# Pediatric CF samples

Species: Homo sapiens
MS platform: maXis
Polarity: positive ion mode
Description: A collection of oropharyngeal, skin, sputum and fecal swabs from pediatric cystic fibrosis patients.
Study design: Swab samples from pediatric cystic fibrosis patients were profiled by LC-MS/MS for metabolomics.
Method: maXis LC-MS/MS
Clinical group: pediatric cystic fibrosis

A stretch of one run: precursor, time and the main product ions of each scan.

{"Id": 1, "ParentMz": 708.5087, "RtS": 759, "mz_values": [365.134, 366.135, 495.264, 496.266, 551.324, 552.331, 607.388, 608.393, 663.450, 664.453], "intensity_values": [100, 26, 56, 24, 59, 26, 80, 37, 47, 22]}

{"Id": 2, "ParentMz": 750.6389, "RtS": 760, "mz_values": [133.091, 147.119, 269.247, 283.263, 284.266, 685.433, 686.786, 747.585, 748.546, 750.648], "intensity_values": [12, 9, 16, 100, 13, 33, 9, 22, 17, 13]}

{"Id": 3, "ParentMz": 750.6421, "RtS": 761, "mz_values": [88.114, 255.233, 269.246, 283.260, 284.265, 331.204, 685.430, 747.572, 748.578, 748.617], "intensity_values": [8, 19, 33, 100, 30, 8, 17, 11, 12, 11]}

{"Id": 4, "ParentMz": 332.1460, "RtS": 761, "mz_values": [91.049, 105.034, 105.097, 106.040, 110.065, 149.059, 150.062, 240.261], "intensity_values": [6, 64, 5, 4, 5, 100, 21, 12]}

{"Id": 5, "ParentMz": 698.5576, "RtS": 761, "mz_values": [87.048, 261.223, 283.262, 322.216, 337.108, 353.324, 401.236, 627.445, 695.536, 698.559], "intensity_values": [9, 9, 19, 9, 11, 10, 9, 17, 32, 100]}

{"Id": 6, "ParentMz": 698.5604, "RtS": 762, "mz_values": [87.048, 173.130, 276.242, 283.259, 497.387, 552.339, 677.123, 695.548, 696.529, 698.561], "intensity_values": [15, 14, 17, 26, 15, 17, 15, 25, 15, 100]}

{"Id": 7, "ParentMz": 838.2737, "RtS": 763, "mz_values": [157.121, 175.132, 233.179, 283.263, 389.248, 467.312, 496.322, 525.362, 679.457, 795.544], "intensity_values": [62, 50, 77, 100, 49, 43, 44, 46, 61, 47]}

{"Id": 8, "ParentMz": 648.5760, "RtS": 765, "mz_values": [255.229, 256.235, 267.130, 283.245, 335.176, 337.103, 338.109, 339.110, 350.223, 621.418], "intensity_values": [35, 4, 1, 1, 1, 100, 16, 1, 1, 1]}

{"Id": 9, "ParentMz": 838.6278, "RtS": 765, "mz_values": [157.117, 226.946, 233.174, 283.261, 389.242, 447.290, 505.352, 563.372, 835.690, 838.637], "intensity_values": [10, 12, 24, 28, 11, 14, 16, 19, 11, 100]}

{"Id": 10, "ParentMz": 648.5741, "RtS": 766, "mz_values": [151.080, 241.213, 255.232, 256.229, 283.261, 309.276, 319.187, 337.102, 338.105, 645.505], "intensity_values": [1, 2, 19, 3, 1, 2, 2, 100, 10, 1]}

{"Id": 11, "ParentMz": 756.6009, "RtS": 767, "mz_values": [213.202, 215.145, 335.212, 411.378, 445.225, 689.561, 689.602, 690.563, 753.560, 756.597], "intensity_values": [27, 28, 49, 27, 58, 71, 32, 56, 60, 100]}

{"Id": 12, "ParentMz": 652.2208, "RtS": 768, "mz_values": [195.102, 209.118, 255.230, 256.232, 337.103, 337.159, 338.106, 339.107], "intensity_values": [2, 1, 4, 3, 100, 1, 18, 3]}

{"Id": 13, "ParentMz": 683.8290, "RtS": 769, "mz_values": [117.091, 233.173, 365.137, 366.138, 389.251, 447.293, 563.377, 663.450, 664.459, 679.462], "intensity_values": [97, 100, 65, 88, 60, 67, 79, 69, 61, 65]}

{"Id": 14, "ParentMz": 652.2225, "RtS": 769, "mz_values": [183.098, 255.230, 256.236, 337.103, 338.108, 339.109, 649.479], "intensity_values": [2, 9, 2, 100, 20, 6, 2]}

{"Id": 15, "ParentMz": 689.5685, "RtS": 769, "mz_values": [255.230, 505.336, 685.433, 686.435, 686.798, 687.131, 687.461, 687.548, 687.802, 689.570], "intensity_values": [8, 9, 6, 47, 57, 100, 55, 7, 29, 8]}

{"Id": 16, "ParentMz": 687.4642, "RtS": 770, "mz_values": [233.173, 389.253, 447.292, 448.294, 505.333, 563.377, 679.460, 680.460, 685.436, 687.463], "intensity_values": [15, 15, 20, 15, 14, 14, 14, 13, 100, 36]}

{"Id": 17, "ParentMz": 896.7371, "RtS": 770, "mz_values": [133.085, 158.964, 226.952, 283.262, 284.267, 325.224, 582.377, 893.707, 894.691, 896.735], "intensity_values": [12, 11, 30, 100, 56, 12, 14, 11, 11, 65]}

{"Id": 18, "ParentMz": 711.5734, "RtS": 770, "mz_values": [283.265, 365.133, 366.133, 367.142, 551.336, 607.383, 641.455, 687.125, 709.531, 711.569], "intensity_values": [16, 51, 43, 27, 14, 14, 21, 30, 19, 100]}

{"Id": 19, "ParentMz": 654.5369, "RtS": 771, "mz_values": [153.090, 165.091, 183.100, 195.105, 197.113, 317.172, 318.167, 337.103, 338.107, 654.534], "intensity_values": [4, 5, 4, 5, 4, 13, 4, 100, 38, 18]}

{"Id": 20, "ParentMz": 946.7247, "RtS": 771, "mz_values": [177.111, 232.069, 235.128, 251.124, 277.214, 284.268, 285.266, 418.317, 943.707, 946.722], "intensity_values": [27, 18, 19, 19, 19, 20, 19, 19, 27, 100]}

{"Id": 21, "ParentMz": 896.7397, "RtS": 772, "mz_values": [158.963, 176.131, 226.951, 283.262, 284.264, 327.288, 447.286, 555.427, 893.718, 896.732], "intensity_values": [8, 6, 7, 100, 25, 7, 6, 6, 8, 38]}

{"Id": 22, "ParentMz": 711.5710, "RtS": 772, "mz_values": [124.083, 283.266, 365.133, 366.140, 367.145, 607.384, 641.473, 687.142, 709.560, 711.572], "intensity_values": [8, 9, 37, 30, 7, 7, 7, 8, 11, 100]}

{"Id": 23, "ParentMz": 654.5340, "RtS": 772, "mz_values": [167.107, 183.100, 195.102, 277.176, 317.170, 337.104, 338.107, 339.103, 651.521, 654.533], "intensity_values": [4, 4, 5, 4, 17, 100, 52, 4, 6, 24]}

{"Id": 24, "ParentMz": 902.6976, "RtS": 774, "mz_values": [205.199, 226.951, 365.132, 838.645, 899.656, 899.725, 899.951, 900.646, 900.691, 902.691], "intensity_values": [16, 16, 15, 18, 15, 28, 17, 27, 15, 100]}

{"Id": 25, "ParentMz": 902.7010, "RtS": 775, "mz_values": [203.186, 217.204, 283.259, 526.842, 838.638, 899.646, 899.744, 900.695, 900.752, 902.714], "intensity_values": [20, 18, 29, 17, 34, 19, 22, 27, 23, 100]}

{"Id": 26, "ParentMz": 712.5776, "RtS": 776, "mz_values": [131.051, 145.100, 366.141, 401.233, 411.351, 641.450, 709.428, 709.556, 710.527, 712.577], "intensity_values": [14, 14, 29, 55, 24, 26, 15, 16, 17, 100]}

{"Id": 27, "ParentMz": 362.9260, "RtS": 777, "mz_values": [78.040, 90.978, 105.034, 105.080, 106.037, 107.045, 163.075, 166.081, 203.099, 320.175], "intensity_values": [6, 19, 100, 7, 45, 6, 65, 6, 5, 6]}

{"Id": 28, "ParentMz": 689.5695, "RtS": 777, "mz_values": [255.228, 409.264, 438.783, 505.328, 621.414, 686.801, 687.133, 687.469, 687.793, 689.573], "intensity_values": [7, 7, 11, 7, 6, 60, 100, 57, 25, 9]}

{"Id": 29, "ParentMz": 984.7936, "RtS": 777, "mz_values": [173.117, 226.949, 283.261, 284.270, 368.884, 371.325, 546.485, 573.346, 981.816, 984.788], "intensity_values": [11, 22, 100, 13, 10, 14, 9, 11, 10, 53]}

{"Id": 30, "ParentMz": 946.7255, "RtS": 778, "mz_values": [245.233, 283.272, 335.175, 404.933, 565.379, 671.458, 942.794, 944.693, 944.763, 946.729], "intensity_values": [16, 28, 13, 14, 14, 13, 28, 27, 14, 100]}

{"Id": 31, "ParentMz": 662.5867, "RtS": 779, "mz_values": [269.245, 283.260, 284.265, 290.137, 311.294, 319.201, 375.251, 521.451, 659.522, 660.516], "intensity_values": [17, 100, 21, 9, 10, 9, 10, 8, 8, 11]}

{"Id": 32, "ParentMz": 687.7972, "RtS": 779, "mz_values": [331.214, 371.242, 389.247, 447.294, 467.406, 563.378, 621.416, 679.464, 680.470, 687.799], "intensity_values": [52, 56, 63, 59, 51, 49, 66, 100, 55, 67]}

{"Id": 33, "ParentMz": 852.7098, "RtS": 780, "mz_values": [177.106, 205.148, 221.137, 283.260, 284.263, 567.430, 808.002, 849.694, 850.685, 852.711], "intensity_values": [6, 3, 5, 100, 17, 3, 3, 6, 4, 30]}

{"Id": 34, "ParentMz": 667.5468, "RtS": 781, "mz_values": [90.977, 119.084, 137.103, 145.100, 284.263, 325.191, 438.297, 664.555, 665.553, 667.547], "intensity_values": [6, 8, 6, 8, 6, 6, 6, 7, 10, 100]}

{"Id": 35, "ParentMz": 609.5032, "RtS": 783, "mz_values": [115.092, 173.122, 242.135, 283.272, 293.178, 338.109, 352.370, 607.495, 607.954, 609.501], "intensity_values": [3, 3, 3, 5, 3, 5, 4, 12, 4, 100]}

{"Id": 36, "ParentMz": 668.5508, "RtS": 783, "mz_values": [158.965, 175.136, 217.188, 226.950, 365.136, 386.245, 665.567, 665.620, 666.556, 668.547], "intensity_values": [12, 13, 9, 24, 14, 8, 10, 11, 10, 100]}

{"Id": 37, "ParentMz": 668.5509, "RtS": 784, "mz_values": [124.088, 152.149, 156.111, 187.145, 233.179, 325.196, 387.256, 665.566, 666.695, 668.549], "intensity_values": [11, 12, 9, 14, 12, 22, 10, 33, 9, 100]}

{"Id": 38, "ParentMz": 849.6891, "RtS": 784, "mz_values": [117.093, 133.089, 283.263, 284.269, 395.373, 565.424, 597.456, 779.580, 847.669, 849.689], "intensity_values": [3, 3, 100, 6, 3, 5, 3, 3, 5, 14]}

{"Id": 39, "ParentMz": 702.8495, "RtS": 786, "mz_values": [163.075, 215.143, 226.948, 227.957, 269.244, 283.267, 291.215, 362.928, 365.136, 700.496], "intensity_values": [20, 7, 9, 7, 8, 17, 7, 9, 100, 7]}

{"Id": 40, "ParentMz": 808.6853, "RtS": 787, "mz_values": [158.965, 184.069, 193.160, 215.160, 216.921, 226.950, 283.261, 284.264, 805.664, 808.686], "intensity_values": [3, 2, 3, 2, 2, 3, 100, 24, 4, 23]}

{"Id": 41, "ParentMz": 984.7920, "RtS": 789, "mz_values": [97.102, 133.119, 158.960, 183.212, 226.950, 283.264, 284.265, 285.266, 981.745, 984.794], "intensity_values": [11, 9, 12, 12, 11, 100, 11, 13, 9, 70]}

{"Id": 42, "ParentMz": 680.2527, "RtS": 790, "mz_values": [337.103, 338.105, 339.105, 365.134, 366.137, 367.141, 447.295, 536.500, 537.502, 538.509], "intensity_values": [42, 7, 2, 100, 24, 4, 2, 5, 4, 2]}

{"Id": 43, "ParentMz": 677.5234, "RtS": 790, "mz_values": [163.077, 226.952, 337.103, 338.108, 365.134, 366.137, 367.135, 536.500, 537.499, 538.525], "intensity_values": [1, 1, 44, 8, 100, 20, 1, 12, 4, 4]}

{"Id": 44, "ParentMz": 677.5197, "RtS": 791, "mz_values": [157.124, 337.102, 337.241, 338.108, 365.134, 366.137, 447.288, 536.500, 537.500, 538.510], "intensity_values": [1, 42, 1, 6, 100, 14, 1, 12, 8, 4]}

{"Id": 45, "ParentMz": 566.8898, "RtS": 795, "mz_values": [133.083, 158.963, 159.957, 179.065, 226.953, 230.983, 255.097, 337.100, 338.102, 370.895], "intensity_values": [7, 57, 6, 10, 100, 7, 7, 15, 9, 7]}

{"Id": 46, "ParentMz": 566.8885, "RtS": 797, "mz_values": [158.962, 226.951, 277.092, 292.870, 337.106, 338.105, 356.165, 365.077, 365.132, 426.984], "intensity_values": [36, 100, 7, 8, 26, 8, 10, 7, 10, 10]}

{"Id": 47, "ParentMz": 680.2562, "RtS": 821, "mz_values": [219.133, 337.105, 337.223, 338.103, 365.134, 366.138, 367.137, 562.683, 570.909, 662.683], "intensity_values": [4, 46, 4, 16, 100, 30, 11, 4, 4, 4]}

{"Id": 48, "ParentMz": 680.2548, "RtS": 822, "mz_values": [149.058, 164.079, 244.095, 337.105, 338.107, 339.113, 365.134, 366.136, 464.715, 570.656], "intensity_values": [3, 3, 4, 48, 6, 3, 100, 31, 3, 3]}

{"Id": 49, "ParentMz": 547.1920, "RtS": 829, "mz_values": [233.079, 294.820, 311.070, 337.103, 338.109, 350.787, 385.391, 476.701, 479.238, 507.839], "intensity_values": [18, 5, 7, 100, 24, 5, 5, 6, 8, 5]}

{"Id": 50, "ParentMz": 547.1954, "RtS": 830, "mz_values": [133.970, 233.083, 239.107, 337.034, 337.103, 338.104, 346.975, 475.845, 509.492, 526.995], "intensity_values": [5, 12, 4, 4, 100, 24, 4, 4, 4, 4]}
